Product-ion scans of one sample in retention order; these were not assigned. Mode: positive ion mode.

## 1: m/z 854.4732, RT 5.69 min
ProductMz,I
147.081,72
169.084,44
170.094,45
227.124,38
230.116,27
246.116,31
260.120,43
287.148,52
331.171,54
419.232,38
507.275,29
850.515,42
852.523,33
854.475,999

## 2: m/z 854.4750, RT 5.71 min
ProductMz,I
184.076,44
225.130,57
380.314,69
391.200,44
850.523,82
851.527,82
852.407,75
852.515,56
854.475,999

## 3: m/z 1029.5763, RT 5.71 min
ProductMz,I
105.069,81
121.067,32
131.087,39
133.085,33
177.115,52
184.071,28
225.126,136
226.130,55
1024.632,74
1025.627,161
1026.629,79
1027.619,63
1029.574,999

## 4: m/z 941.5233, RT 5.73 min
ProductMz,I
105.069,51
121.067,25
133.088,57
134.088,25
147.079,103
148.081,26
149.096,16
151.080,24
177.110,19
199.092,17
221.097,26
225.127,45
226.133,43
243.122,18
249.134,24
920.538,22
921.544,22
936.563,39
937.572,102
938.575,126
938.740,19
939.588,22
941.523,999

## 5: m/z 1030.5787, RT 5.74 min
ProductMz,I
131.078,64
133.084,159
1025.622,108
1026.616,138
1027.632,66
1030.580,999

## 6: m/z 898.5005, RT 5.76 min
ProductMz,I
105.069,29
133.089,23
147.080,23
149.099,23
184.070,28
230.112,26
287.151,26
463.252,26
552.311,37
561.276,37
567.299,30
880.497,30
894.540,139
895.549,66
896.533,25
898.500,999

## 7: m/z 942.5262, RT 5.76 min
ProductMz,I
105.070,59
133.085,29
225.127,58
226.128,26
227.128,28
468.355,18
937.566,20
938.578,76
939.453,31
939.585,78
942.525,999

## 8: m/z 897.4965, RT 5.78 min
ProductMz,I
105.069,57
106.074,30
121.066,20
133.086,41
147.081,22
148.081,14
199.103,10
200.099,10
225.125,59
226.131,17
252.157,22
301.161,12
315.181,10
317.167,10
331.172,14
373.217,16
374.221,17
391.200,11
875.510,10
876.513,10
877.534,13
892.532,17
893.545,122
894.211,12
894.545,87
895.551,32
897.498,999

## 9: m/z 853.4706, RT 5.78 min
ProductMz,I
105.070,23
119.074,20
147.081,29
148.079,25
184.072,15
199.093,23
225.126,20
226.129,42
303.142,17
331.167,22
380.318,23
419.221,21
435.222,20
507.267,14
832.497,14
848.509,20
849.515,110
850.524,64
851.523,17
853.471,999

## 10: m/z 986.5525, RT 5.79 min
ProductMz,I
105.070,100
134.091,82
981.591,119
982.590,179
986.553,999

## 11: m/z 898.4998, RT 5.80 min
ProductMz,I
105.071,44
106.077,15
133.085,24
183.098,12
184.074,13
225.124,39
226.130,30
229.102,11
244.130,10
257.141,14
269.153,16
374.210,11
877.513,28
893.548,21
893.645,14
894.552,76
895.552,57
896.079,11
896.373,14
896.548,11
898.500,999

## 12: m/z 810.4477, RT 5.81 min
ProductMz,I
184.074,97
243.118,82
274.136,63
380.328,64
463.255,46
479.251,43
751.382,44
806.486,61
807.603,43
810.447,999

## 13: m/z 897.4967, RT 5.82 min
ProductMz,I
105.070,57
106.074,17
121.063,13
129.073,10
133.086,36
147.081,11
165.092,14
177.110,11
184.074,15
223.114,15
225.127,42
226.130,12
227.133,14
251.142,11
253.155,10
269.153,23
270.155,9
329.181,19
373.219,16
567.282,11
773.460,13
876.524,11
892.535,27
893.543,122
894.456,17
894.545,60
895.555,26
897.497,999

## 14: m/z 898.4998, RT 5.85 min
ProductMz,I
177.121,56
184.072,90
820.585,66
821.609,55
894.546,127
895.540,125
898.501,999

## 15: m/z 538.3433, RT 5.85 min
ProductMz,I
105.067,112
116.070,63
127.034,64
287.144,75
425.216,111
465.246,65
536.733,70
538.339,999

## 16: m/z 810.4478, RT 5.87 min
ProductMz,I
105.070,31
106.073,20
116.069,15
133.082,15
134.088,13
147.078,15
155.070,14
225.126,15
226.131,15
232.098,13
243.117,28
246.106,11
271.147,13
287.144,11
303.138,15
313.272,16
380.313,17
435.215,14
463.247,27
479.243,12
507.280,11
806.501,29
807.511,16
807.604,23
807.765,10
808.508,16
808.634,14
810.450,999

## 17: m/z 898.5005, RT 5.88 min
ProductMz,I
184.071,94
895.553,94
898.499,999

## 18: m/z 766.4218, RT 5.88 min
ProductMz,I
137.061,30
184.072,46
287.145,36
625.359,46
745.449,40
762.463,46
763.464,40
764.562,34
764.700,33
766.421,999

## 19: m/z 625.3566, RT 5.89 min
ProductMz,I
105.071,51
121.069,26
129.090,20
269.146,17
379.209,30
380.323,24
383.207,16
393.968,27
396.932,14
475.996,21
477.984,28
493.279,23
497.269,21
540.005,30
558.008,15
622.029,185
623.036,38
623.221,19
625.357,999

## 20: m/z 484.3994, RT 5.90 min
ProductMz,I
105.070,55
121.068,17
123.114,27
162.117,25
177.113,26
184.071,20
236.149,38
359.208,25
471.346,19
482.254,18
482.376,23
482.761,27
484.400,999

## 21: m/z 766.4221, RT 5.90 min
ProductMz,I
186.080,34
199.093,39
262.107,35
287.147,20
646.325,20
762.471,41
763.487,57
764.861,26
766.422,999

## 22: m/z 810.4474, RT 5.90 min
ProductMz,I
105.069,49
133.087,27
215.085,54
311.258,26
380.315,40
789.472,31
806.491,120
806.598,28
807.484,40
807.606,38
808.609,37
810.448,999

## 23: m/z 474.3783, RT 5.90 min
ProductMz,I
105.067,125
141.058,73
184.074,88
236.148,242
237.154,55
359.198,49
424.267,73
474.378,999

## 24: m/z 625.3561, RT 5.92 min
ProductMz,I
133.085,26
171.084,25
184.080,26
232.914,28
245.937,38
292.922,35
329.959,30
383.201,50
413.964,48
477.991,28
493.275,32
540.005,64
542.009,35
558.000,32
622.027,301
622.374,35
623.030,103
623.200,28
623.371,34
625.355,999

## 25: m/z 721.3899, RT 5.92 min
ProductMz,I
105.071,78
184.083,50
215.088,52
701.409,54
717.435,57
721.391,999

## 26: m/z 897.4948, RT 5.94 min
ProductMz,I
105.069,71
106.076,125
121.063,52
131.088,74
133.088,84
134.091,49
177.115,48
184.074,162
269.156,48
876.519,78
892.505,48
893.540,176
894.558,69
895.539,62
897.495,999

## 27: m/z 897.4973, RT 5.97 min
ProductMz,I
133.085,109
184.074,78
226.128,65
247.203,54
380.310,42
893.545,269
894.546,48
895.056,48
895.534,54
897.498,999

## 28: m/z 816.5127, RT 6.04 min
ProductMz,I
184.073,114
351.251,185
589.472,111
812.445,113
813.475,121
816.516,999

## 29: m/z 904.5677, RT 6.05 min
ProductMz,I
184.073,107
900.609,173
904.569,999

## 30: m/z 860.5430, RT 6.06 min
ProductMz,I
184.071,127
221.129,95
856.597,91
860.537,999

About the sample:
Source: Cyanobacteria
MS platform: maXis
Study: Cyanobacteria Plate 32 33 34
Repository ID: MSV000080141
